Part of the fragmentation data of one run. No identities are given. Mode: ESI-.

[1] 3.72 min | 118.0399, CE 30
91.029 [49]; 100.925 [18]; 118.040 [100]

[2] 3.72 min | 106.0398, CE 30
81.273 [2]; 106.040 [100]

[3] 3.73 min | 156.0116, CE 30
78.972 [2]; 79.980 [1]; 90.009 [1]; 92.049 [42]; 129.045 [2]; 156.012 [100]

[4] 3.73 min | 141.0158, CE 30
71.324 [58]; 129.101 [49]; 141.019 [100]

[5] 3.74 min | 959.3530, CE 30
279.234 [5]; 305.249 [4]; 525.190 [7]; 567.198 [100]; 959.354 [48]

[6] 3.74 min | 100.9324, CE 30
99.925 [84]; 100.932 [100]

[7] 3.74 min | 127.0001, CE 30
96.092 [71]; 96.589 [100]; 98.540 [76]; 103.391 [71]

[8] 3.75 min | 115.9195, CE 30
82.092 [8]; 89.013 [64]; 99.925 [16]; 115.920 [100]

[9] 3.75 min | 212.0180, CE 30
92.049 [30]; 134.027 [6]; 136.043 [22]; 141.000 [30]; 146.096 [42]; 148.112 [100]; 156.012 [23]

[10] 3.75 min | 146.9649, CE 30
145.147 [100]

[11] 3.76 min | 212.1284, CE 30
92.049 [27]; 136.043 [20]; 141.000 [30]; 146.097 [44]; 148.112 [100]; 156.011 [19]

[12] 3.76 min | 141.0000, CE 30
105.351 [100]; 116.189 [100]; 138.941 [78]

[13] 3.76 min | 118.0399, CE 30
75.894 [13]; 78.016 [12]; 91.029 [78]; 118.040 [100]

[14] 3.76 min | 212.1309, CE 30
92.049 [32]; 136.043 [22]; 141.001 [33]; 146.097 [44]; 148.112 [100]; 156.011 [22]

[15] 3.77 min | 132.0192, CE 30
77.013 [100]; 86.474 [42]; 91.029 [98]; 97.571 [45]; 119.677 [44]

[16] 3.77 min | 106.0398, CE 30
106.040 [100]

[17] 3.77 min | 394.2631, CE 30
218.747 [95]; 230.847 [94]; 254.184 [100]; 379.339 [92]

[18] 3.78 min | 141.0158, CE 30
100.913 [43]; 141.019 [100]

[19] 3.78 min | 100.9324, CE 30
99.925 [70]; 100.932 [100]; 101.060 [1]

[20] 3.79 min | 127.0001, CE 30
97.875 [100]

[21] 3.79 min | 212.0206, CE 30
92.049 [30]; 136.043 [19]; 141.000 [27]; 146.096 [43]; 148.112 [100]; 156.012 [18]

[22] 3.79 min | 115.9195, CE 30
80.910 [7]; 89.013 [50]; 99.925 [9]; 115.920 [100]

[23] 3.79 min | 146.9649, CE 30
86.470 [100]; 105.224 [92]

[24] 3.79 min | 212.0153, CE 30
92.049 [30]; 136.043 [24]; 141.001 [29]; 146.097 [45]; 148.112 [100]; 156.012 [21]

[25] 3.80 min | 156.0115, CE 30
78.972 [2]; 79.980 [1]; 92.049 [38]; 129.044 [2]; 156.011 [100]

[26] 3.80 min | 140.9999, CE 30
74.870 [100]

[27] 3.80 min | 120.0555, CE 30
79.028 [7]; 95.306 [8]; 95.384 [7]; 103.524 [6]; 111.162 [6]; 120.056 [100]

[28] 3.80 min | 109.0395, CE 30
82.028 [20]; 109.040 [100]

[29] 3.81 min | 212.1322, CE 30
92.049 [25]; 134.027 [7]; 136.043 [23]; 141.000 [29]; 146.096 [43]; 148.112 [100]; 156.012 [20]

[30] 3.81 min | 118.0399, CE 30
76.028 [9]; 91.029 [44]; 100.925 [38]; 113.019 [10]; 113.089 [11]; 118.040 [100]

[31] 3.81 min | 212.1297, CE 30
92.049 [30]; 136.043 [23]; 141.000 [29]; 146.097 [45]; 148.112 [100]; 156.011 [21]

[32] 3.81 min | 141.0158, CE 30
141.020 [100]; 141.045 [31]

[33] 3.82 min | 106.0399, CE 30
74.636 [2]; 75.146 [2]; 106.040 [100]

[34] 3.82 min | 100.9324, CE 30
80.924 [1]; 100.932 [100]

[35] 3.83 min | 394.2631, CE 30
71.277 [45]; 74.486 [47]; 77.555 [50]; 178.535 [54]; 184.622 [51]; 220.700 [100]; 223.478 [53]; 267.554 [71]

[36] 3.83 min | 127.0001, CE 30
95.360 [89]; 123.096 [90]; 124.465 [100]

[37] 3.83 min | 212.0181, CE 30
92.049 [31]; 136.043 [21]; 141.001 [30]; 146.096 [45]; 148.112 [100]; 156.012 [19]

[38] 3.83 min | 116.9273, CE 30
90.009 [2]; 99.925 [21]; 116.927 [100]

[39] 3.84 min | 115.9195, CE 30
89.013 [43]; 99.925 [13]; 109.016 [5]; 115.920 [100]

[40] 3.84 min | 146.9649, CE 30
70.006 [98]; 75.072 [83]; 79.023 [96]; 82.904 [84]; 82.960 [82]; 89.040 [100]; 89.921 [86]; 97.861 [84]; 101.881 [96]; 105.045 [91]; 107.026 [90]; 111.095 [99]; 123.973 [78]; 127.151 [83]

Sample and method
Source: Homo sapiens
Acquired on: Thermo Q Exactive HF hybrid Orbitrap
Study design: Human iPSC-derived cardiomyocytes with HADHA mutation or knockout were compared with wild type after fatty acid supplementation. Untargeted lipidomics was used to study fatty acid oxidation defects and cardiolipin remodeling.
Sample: time: 12 days; genotype: wild type; treatment: fatty acid supplementation; material: iPSC-derived cardiomyocytes; method: reversed phase C18, negative mode; mass range: lowmz
Project: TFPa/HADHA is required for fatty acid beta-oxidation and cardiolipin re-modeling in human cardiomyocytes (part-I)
